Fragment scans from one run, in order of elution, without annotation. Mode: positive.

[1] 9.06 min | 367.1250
strong (>30%): 198.9692 255.0858
medium (5-30%): 256.0844 107.0916 129.0767 116.1139 168.1035 329.1526 116.9885 98.9913 238.0286 327.2440 97.0702 140.9536

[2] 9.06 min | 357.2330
strong (>30%): 191.1434 219.1334 219.1468
medium (5-30%): 147.1118 159.1173 317.2003 150.1265 325.3316 81.0780 135.1151 233.1483 340.3092 150.1089 201.1116

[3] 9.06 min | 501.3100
strong (>30%): 296.2973 379.1161 206.0476 363.3364
medium (5-30%): 296.3146 297.2988 210.9253 121.1084 364.3405 501.3033 379.1412 341.3591 418.3737 419.0971

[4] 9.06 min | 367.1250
strong (>30%): 198.9734 255.0831 327.1955 198.9609 223.2179 98.9909
medium (5-30%): 163.0775 136.0855 350.1740 121.0344 251.0972 201.0999 327.2537 169.1030

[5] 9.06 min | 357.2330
strong (>30%): 219.1364 250.2608 205.1604 173.1276 191.1503 159.1179 205.1520 187.1504 279.1764 264.2728 317.2137 234.1370 247.1342 134.0531

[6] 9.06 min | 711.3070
strong (>30%): 367.1506 367.1647
medium (5-30%): 368.1545 616.4096 632.4543
weak (<5%): 208.0688 387.1964 685.3737 368.1708 143.0908 613.3427 201.1175 689.3340 537.9055

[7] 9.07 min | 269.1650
strong (>30%): 252.1763 214.1230 171.1059 200.1034
medium (5-30%): 185.1226 95.0847 149.1369 226.1641 200.1124 213.1565 228.1426 107.0908 137.1340 77.0112

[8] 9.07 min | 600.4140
strong (>30%): 101.0604
medium (5-30%): 101.0662 159.0993 102.0664 283.1952 159.1096 175.1344 562.8238 281.1109
weak (<5%): 437.1443 537.3585 217.1350 456.6884 163.1144

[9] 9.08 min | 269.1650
strong (>30%): 252.1768 171.1033 163.1591 109.1023 219.2107 254.1082
medium (5-30%): 159.0636 135.1184 157.1127 95.0840 93.0716 177.1631 184.1185 200.1073

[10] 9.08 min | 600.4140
strong (>30%): 101.0596
medium (5-30%): 102.0657 117.0929 102.0724 176.1333 318.1476 340.2030 217.1435 563.2588 231.2185 275.1881 568.5383 175.1499
weak (<5%): 578.8016

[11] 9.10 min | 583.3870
strong (>30%): 101.0613
medium (5-30%): 473.3083 117.0959 310.0869 543.2106
weak (<5%): 382.1802 511.2654 506.3184 451.3405 117.1021 328.1353 221.1094 89.0659 397.2348

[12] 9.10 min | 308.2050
strong (>30%): 163.1506 308.2047 249.0780 97.1061 223.1331 226.2160 292.2172 122.1031 90.0942 116.9360 236.1611 175.0762 83.0818 98.9909

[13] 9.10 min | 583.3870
strong (>30%): 101.0613
medium (5-30%): 313.1659 565.3785 190.1572
weak (<5%): 413.1342 193.1461 118.0983 502.4318 97.1047 537.2875 228.1009 583.3915 215.1251 544.1878

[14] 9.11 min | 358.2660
strong (>30%): 312.2932 298.2772 88.0397
medium (5-30%): 299.2838 318.2411 313.2967 299.2723 317.1977 102.0592 60.0447 317.2284 215.0843 259.1178
weak (<5%): 71.0873

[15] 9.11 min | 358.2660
strong (>30%): 312.2910 298.2772 88.0381 88.0446 312.3026
medium (5-30%): 134.0460 313.2974 85.1086 116.0364 252.2696
weak (<5%): 256.1221 302.1761 299.2754 84.0462

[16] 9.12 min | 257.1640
strong (>30%): 242.1061
medium (5-30%): 123.1236 119.0589 146.1011 202.1270 174.0949 143.0934 131.0805 196.0980 240.1703 95.0876 119.0364 93.0704 137.1350

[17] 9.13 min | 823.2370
strong (>30%): 823.2415
weak (<5%): 609.1474 245.0259 742.2908 421.1501 665.8275 318.1035 654.9644 159.1110 413.2015 550.0038 744.4158 411.0527 416.2141

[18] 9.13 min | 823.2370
strong (>30%): 823.2432
weak (<5%): 245.0226 562.4913 609.1529 247.1099 627.2288 506.9572 413.1426 189.0619 421.1499 610.1761 598.6127 728.2847 756.9645

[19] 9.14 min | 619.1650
strong (>30%): 207.0662 149.0233
medium (5-30%): 207.0753 247.0967 355.0835 395.1157 413.1269 413.1454 189.0600 355.1085 561.1307 561.1492 150.0247 297.0432

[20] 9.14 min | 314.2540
strong (>30%): 274.2141 85.0667 104.9983 124.1165 195.0878 274.2269 146.9972 109.0275 192.1643 251.1083 109.0685 227.1561 205.1588 287.0944

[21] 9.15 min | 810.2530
strong (>30%): 619.1846 207.0689 413.1267 215.0950
medium (5-30%): 414.1317 216.0941 620.1835 627.2065 628.2313 149.0232 421.1426 577.8424 656.1337 620.2031

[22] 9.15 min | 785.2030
strong (>30%): 207.0665 413.1241 619.1852
medium (5-30%): 414.1279 149.0236 355.0815 767.1933 620.1809 208.0699
weak (<5%): 768.2166 561.1383 247.0981 149.0341 768.1822

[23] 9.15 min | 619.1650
strong (>30%): 207.0667 149.0244
medium (5-30%): 355.0840 247.0995 561.1495 189.0561 339.0950 208.0742 150.0294 297.0418
weak (<5%): 395.1126 337.0657 413.1172 297.0276

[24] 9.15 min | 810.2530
strong (>30%): 413.1256 207.0678 215.0953 619.1785 619.2021
medium (5-30%): 628.2224 229.0516 421.1644 229.0423 157.0528 620.1761 709.9695 415.1274 620.2158

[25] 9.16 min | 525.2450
strong (>30%): 210.0863
medium (5-30%): 110.0347 311.1482 309.1304 123.0423
weak (<5%): 309.1454 211.0928 138.0628 312.1519 138.0721 211.1011 238.1126 237.1060 210.1086

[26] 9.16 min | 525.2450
strong (>30%): 210.0866
medium (5-30%): 311.1482 309.1310 110.0345 211.0919 123.0436
weak (<5%): 138.0668 237.1129 425.2238 312.1528 209.0754 240.1385 337.1660 239.1215

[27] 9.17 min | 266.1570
strong (>30%): 98.9850
medium (5-30%): 196.1154 233.1372 237.1568 80.9734 237.1403 222.1283 197.1078 91.0553 248.1515
weak (<5%): 96.0943 178.1339 226.2249 196.1245

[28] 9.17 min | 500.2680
strong (>30%): 210.0875 110.0361 420.1218 419.1147 232.0499 196.8477 96.0503 386.1985 459.2929 410.2558 140.0660 273.2019 161.1312 284.2028

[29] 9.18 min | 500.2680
strong (>30%): 284.2135 470.2865 381.1979 135.1310 419.1141 110.0321 323.1391 266.3014 482.3998 83.0863 423.0438 451.2591 360.1609 237.1679

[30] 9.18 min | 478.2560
strong (>30%): 103.0472 378.1710 461.2788 378.1321 383.1320 389.3148 279.1512 437.7048 444.3130 117.0932 261.1909 83.0881 275.1289 392.7281

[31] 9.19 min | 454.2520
strong (>30%): 313.2702 201.1668 207.8940 313.2911 414.2812 308.3064
medium (5-30%): 109.1005 192.0441 207.1414 329.2505 371.1649 372.1711 357.1506 282.2774

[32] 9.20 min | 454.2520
strong (>30%): 313.2772
medium (5-30%): 282.2754 428.8246 303.1654 331.1701 386.2031 314.2694 414.2765 226.2694 181.0654 239.2353 222.1586 387.1548 235.0745

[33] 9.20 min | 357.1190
strong (>30%): 219.1316 317.2042 317.1899 219.1418 191.1459 177.1332 88.0417 316.1943
medium (5-30%): 159.1230 220.2030 287.1338 295.1946 235.0824 191.1527

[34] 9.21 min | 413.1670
strong (>30%): 149.0261 155.0549 367.3384 262.1195 269.2134 297.0433 284.1317 372.1712 133.1059 239.1204 351.1367 338.0675 289.1712 315.2766

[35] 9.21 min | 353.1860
strong (>30%): 236.2013 208.2068 208.2165 214.0212
medium (5-30%): 254.8751 109.0988 136.0536 107.0929 166.1628 272.2124 152.1402 295.1579 313.2155 135.1166

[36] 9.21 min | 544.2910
strong (>30%): 133.0938 354.2948 113.1178 345.1967 359.1088 255.1379 406.2295 284.1456 420.2117 503.1759 238.0678 503.1966 133.1013 317.1469

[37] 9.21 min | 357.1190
strong (>30%): 317.2025 191.1441 135.1221 251.1678 219.1397 81.0758 93.0772 317.1811 88.0394 177.1305 67.0626 339.1991 179.1479
medium (5-30%): 215.1270

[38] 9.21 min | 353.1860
strong (>30%): 236.2026 208.2081
medium (5-30%): 152.1440 208.2159 136.0518 93.0775 277.1068 83.0870 165.0570 81.0725 277.1733 166.1683 195.1801 86.1047

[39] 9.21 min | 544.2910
strong (>30%): 93.0739 470.2523 363.1759 422.1465 305.1158 450.2991 317.1340 381.1418 388.2970 427.2798 535.3221 363.1487 338.1501 416.9660

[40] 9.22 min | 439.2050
strong (>30%): 357.1477
medium (5-30%): 358.1517

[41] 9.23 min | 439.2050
strong (>30%): 357.1476
medium (5-30%): 358.1519

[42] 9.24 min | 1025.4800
strong (>30%): 691.3181 691.2889
medium (5-30%): 516.4859 946.4599 771.4422 857.9808 357.1658 692.2911 692.3264 827.4755 810.8403 1021.1390
weak (<5%): 943.5084 691.4224

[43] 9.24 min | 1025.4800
strong (>30%): 1025.4666
medium (5-30%): 691.3093 691.2870 692.3170
weak (<5%): 941.2932 707.2853 357.1412 1005.3794 357.1569 693.3055 692.2057 962.7747 943.9600 358.1597

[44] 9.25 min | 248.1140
strong (>30%): 232.1155
medium (5-30%): 206.0992 233.1273 233.1166 234.1271 191.0767 193.0993 191.0176 216.0928 206.1141 148.0890 219.1137 83.0624 147.0179

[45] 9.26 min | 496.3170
strong (>30%): 184.0736 104.1075
medium (5-30%): 478.3330
weak (<5%): 185.0786 414.1255 415.1305 86.1018 374.1077 105.1118 125.0032 313.2751 357.1534 313.2898 258.1064

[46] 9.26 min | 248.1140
strong (>30%): 232.1110 232.1213 233.1150 233.1276 173.1455 206.0995
medium (5-30%): 207.1081 217.0965 219.1022 215.0929 115.0596 234.1444 206.1152 124.0889

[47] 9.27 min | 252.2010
strong (>30%): 170.1541 208.1169 210.1418
medium (5-30%): 135.1223 223.1130 192.0940 238.0714 234.2208 171.0322 184.1255 194.0902 111.1171 152.0600 67.0530

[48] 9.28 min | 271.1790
strong (>30%): 109.1027 81.0691 123.1187 133.0726 95.0892 83.0859 200.1471 269.0471 230.1402 190.1288 199.0170 62.9896 129.0736 111.1198

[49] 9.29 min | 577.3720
strong (>30%): 282.2883 366.3057 350.1807 404.2285 278.1831 162.0962 498.2097 544.5217 417.7522 511.1965 537.3001 153.1282 266.1145 395.2041

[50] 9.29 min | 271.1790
strong (>30%): 109.1047 81.0695 123.1185 95.0867 186.1226 129.0424 257.1241 137.1351 180.0816 242.0903 228.1396 138.1420 211.1626 172.1128

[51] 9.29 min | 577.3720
strong (>30%): 447.2457 471.3070 518.2632 495.1074 377.3617 519.1487
medium (5-30%): 191.1783 253.1988 272.2084 279.1730 328.2357 209.1600 484.3427 530.2262

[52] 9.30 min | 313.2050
strong (>30%): 273.2216 167.1123 243.2010 270.2343 183.1240 253.1158 124.1157 186.9041 296.1830 107.0873 281.0586 67.0592 133.0999 240.0950

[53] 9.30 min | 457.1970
strong (>30%): 376.1800 335.1512 335.1687
medium (5-30%): 376.1973 353.1657
weak (<5%): 193.9973 251.2139 192.9492 394.1935 416.2256 414.8201 159.1139 212.9619 376.1475

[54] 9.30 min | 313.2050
strong (>30%): 123.0848 145.1057 255.1995 207.1272 231.1573 253.1044 282.1412 273.2044 242.1909 272.2019 214.0875 228.1786 170.1094 286.7141

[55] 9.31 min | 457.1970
strong (>30%): 376.1805 335.1528
medium (5-30%): 353.1629
weak (<5%): 346.1395 275.1078 417.6872 277.1856 394.1990 334.1687 373.1256 386.2178 357.1423 397.1355 227.0756

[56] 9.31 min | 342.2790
strong (>30%): 260.0668 135.1267 200.2097 262.0511 297.2628 243.2081 272.1104 163.1196 298.2599 301.0709 163.1403 307.1777 115.0540 177.0977

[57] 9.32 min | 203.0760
strong (>30%): 161.0983 170.0731 146.0698 145.0636 121.0666 142.0759 185.0951 133.1020 105.0707
medium (5-30%): 142.0847 174.0741 169.0653 131.0505 129.0693

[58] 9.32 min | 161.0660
strong (>30%): 131.0492 146.0727 105.0686 145.0627 121.0657 127.0551
medium (5-30%): 103.0556 91.0547 146.0813 145.0719 133.0998 115.0501 128.0641 147.0758

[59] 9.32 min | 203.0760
strong (>30%): 146.0754 105.0712 142.0789 145.0653 161.0984 170.0753 121.0636 133.1015 174.0709 119.0875 129.0699 141.0673
medium (5-30%): 128.0596 121.0720

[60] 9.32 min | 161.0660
strong (>30%): 105.0722 131.0497 121.0653 146.0733 128.0618 145.0632 117.0703 145.0696
medium (5-30%): 115.0553 133.1034 103.0525 91.0538 93.0715 132.0499

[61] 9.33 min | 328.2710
strong (>30%): 104.0679 195.1212 288.2308
medium (5-30%): 58.0699 169.1113 228.0668 242.0169 212.1418 227.0842 311.2012 105.0772 181.1030 216.2018 244.2159

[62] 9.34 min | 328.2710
strong (>30%): 104.0707 237.1745 139.0495 286.2217 311.1938 288.2345 195.1149 279.2227 314.1935 217.1178
medium (5-30%): 284.2404 189.1530 312.2730 138.0632

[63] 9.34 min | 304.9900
strong (>30%): 264.2333 213.0678
medium (5-30%): 121.1016 265.2339 183.1266 161.1341 263.1707 291.1990 259.2404 145.1018 118.0604 118.0684 248.1272 274.1695

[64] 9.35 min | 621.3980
strong (>30%): 559.0164 575.4067 438.1809 239.1543 450.8640 465.2199 507.2525 317.2063 442.2404 193.0887 256.2445 380.6510 414.0790 351.2157

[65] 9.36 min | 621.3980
strong (>30%): 401.6585 133.0546 604.3339 578.0527 612.8312 412.1302 591.2884 563.2992 578.3578 421.4643 536.2311 190.0591 510.1957
medium (5-30%): 127.0361

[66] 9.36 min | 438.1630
strong (>30%): 357.1479 394.2003
medium (5-30%): 224.9454 395.2086
weak (<5%): 420.1898 322.3468 352.2196 168.0707

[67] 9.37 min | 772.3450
strong (>30%): 460.1695 772.3450 438.1855
medium (5-30%): 416.1768 357.1501 559.0920 376.8665 416.2026 696.5331 692.2593 417.1905
weak (<5%): 439.1979 438.2095 461.1758

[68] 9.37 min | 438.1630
strong (>30%): 394.2011 357.1476
medium (5-30%): 224.9434 395.2079 224.9541
weak (<5%): 180.1520 392.3292 323.7542 392.3174 312.2245 232.1453

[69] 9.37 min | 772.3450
strong (>30%): 460.1694 438.1861 559.1042
medium (5-30%): 461.1693 460.1927 357.1432 728.3668 690.3132 402.2833 439.1936 416.1930 224.9444 461.1855 417.1833

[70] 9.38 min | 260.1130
strong (>30%): 245.1221
medium (5-30%): 246.1240 218.1031
weak (<5%): 246.1150 244.1146 163.1201 162.1006 204.1355 246.1347 216.1551 245.0987 133.1019 153.8770 120.0384

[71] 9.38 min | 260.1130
strong (>30%): 245.1196
medium (5-30%): 245.1316 246.1266 169.0972 201.0467 162.0456
weak (<5%): 228.0846 130.0724 231.0795 178.0697 218.1098 203.0885 255.3083

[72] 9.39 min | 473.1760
strong (>30%): 351.1259 351.1401
medium (5-30%): 455.3541 415.2149
weak (<5%): 59.0485 382.6610 324.1200 388.1718 158.0424 303.2644 358.1539 392.1700 281.1542 322.2034

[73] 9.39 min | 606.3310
strong (>30%): 451.2352 419.2096 433.2254 363.2265 392.2191 557.2948
medium (5-30%): 359.1837 423.2339 420.2025 466.2471 391.2105 387.1729 529.2975 388.1902

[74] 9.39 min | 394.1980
strong (>30%): 296.2585
medium (5-30%): 297.2622 100.0402 214.2543

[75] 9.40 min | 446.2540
strong (>30%): 231.1397 277.1854 263.1686 291.1578 305.1759
medium (5-30%): 278.1842 203.1493 264.1696 232.1348 305.1583 305.1903 292.1651 331.2599 277.0496

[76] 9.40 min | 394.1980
strong (>30%): 296.2588
medium (5-30%): 297.2628 100.0397 214.2546

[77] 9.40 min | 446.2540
strong (>30%): 277.1863 231.1376 305.1727 277.1759
medium (5-30%): 291.1620 231.1497 259.1330 263.1662 306.1832 232.1542 278.1880 337.2087 291.1749 260.1517

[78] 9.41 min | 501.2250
strong (>30%): 416.1876
medium (5-30%): 110.0339 484.3156 211.0802 417.1853 210.0950 349.1179 419.1099 123.0098 245.1609 308.2299 201.2059 314.1492 402.2338

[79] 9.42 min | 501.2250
strong (>30%): 416.1786 315.1588 460.1695
medium (5-30%): 110.0375 210.0794 257.1146 411.0017 97.0706 379.1310 420.1332 439.7452 288.1963 226.1501 191.1057

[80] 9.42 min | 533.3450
strong (>30%): 410.1479 280.7337 393.2307 188.1091 263.1375 406.1588 492.2894 187.1636 149.0262 491.2350 435.1071 369.1170 270.1476 452.1635

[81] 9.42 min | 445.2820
strong (>30%): 277.1803 231.1402 291.1606 263.1607 427.3869 305.1808
medium (5-30%): 369.1461 277.1688 153.0358 405.1831 203.1426 343.1357 427.2076 337.2019

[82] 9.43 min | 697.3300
strong (>30%): 210.0877 409.1791
medium (5-30%): 411.1952 497.2546 685.4643 310.1308 410.1902 411.2165 309.1444 677.3499 211.1005 110.0321 313.2282 638.3545

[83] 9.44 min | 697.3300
strong (>30%): 210.0966 210.0868 310.1442 210.0771
medium (5-30%): 409.1903 409.1729 309.1337 310.1294 623.4421 120.0979 597.2980 411.1925 411.2056 616.3259

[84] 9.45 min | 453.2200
strong (>30%): 138.0657 237.1127 239.1241
medium (5-30%): 238.1276 371.1664 238.1124 353.1896 351.1312
weak (<5%): 219.0692 412.2562 341.1317 159.1142 123.0464 181.0356

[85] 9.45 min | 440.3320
strong (>30%): 358.1505 359.1471 133.0918 133.0820 89.0597
medium (5-30%): 89.0661 283.1813 177.1105 357.1548 315.1042 177.1217 90.0690 85.1066 288.0241

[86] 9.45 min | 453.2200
strong (>30%): 138.0661 239.1252
medium (5-30%): 237.1108 239.1427
weak (<5%): 371.1618 238.1192 339.1843 351.1407 123.0433 133.1029 217.1604 227.1485 383.2929 331.1726

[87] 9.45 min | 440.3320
strong (>30%): 358.1537 133.0848 359.1465 133.0947 89.0607
medium (5-30%): 358.1697 357.1479 177.1128 85.1032 283.1764 239.1502 71.0873 357.1612 301.1258

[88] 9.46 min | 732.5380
strong (>30%): 691.3065 117.0914 175.1376 692.3090
medium (5-30%): 233.1754 175.1296 115.0774 357.1549 693.2908 732.5330 291.2172 59.0520 291.2300 650.3306

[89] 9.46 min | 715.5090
strong (>30%): 117.0917 175.1318
medium (5-30%): 233.1749 115.0707 675.3512 115.0770 291.2344 675.3263 234.1825 634.3965 157.1219 233.1863 176.1393 291.2104

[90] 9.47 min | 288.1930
strong (>30%): 288.1905 154.1275 231.1031 232.1781 258.1322 107.0864 159.1221 200.9900
medium (5-30%): 147.1166 158.1001 230.1970 133.1000 216.1282 246.1871

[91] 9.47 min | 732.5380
strong (>30%): 117.0921 691.3029 692.3074 175.1330 691.3217
medium (5-30%): 233.1727 291.2159 692.3271 732.5472 115.0794 715.5224 176.1368 407.3121 349.2782

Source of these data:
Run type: blank
Data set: CoverCrop RootExudates LCMS/MS DDA
Repository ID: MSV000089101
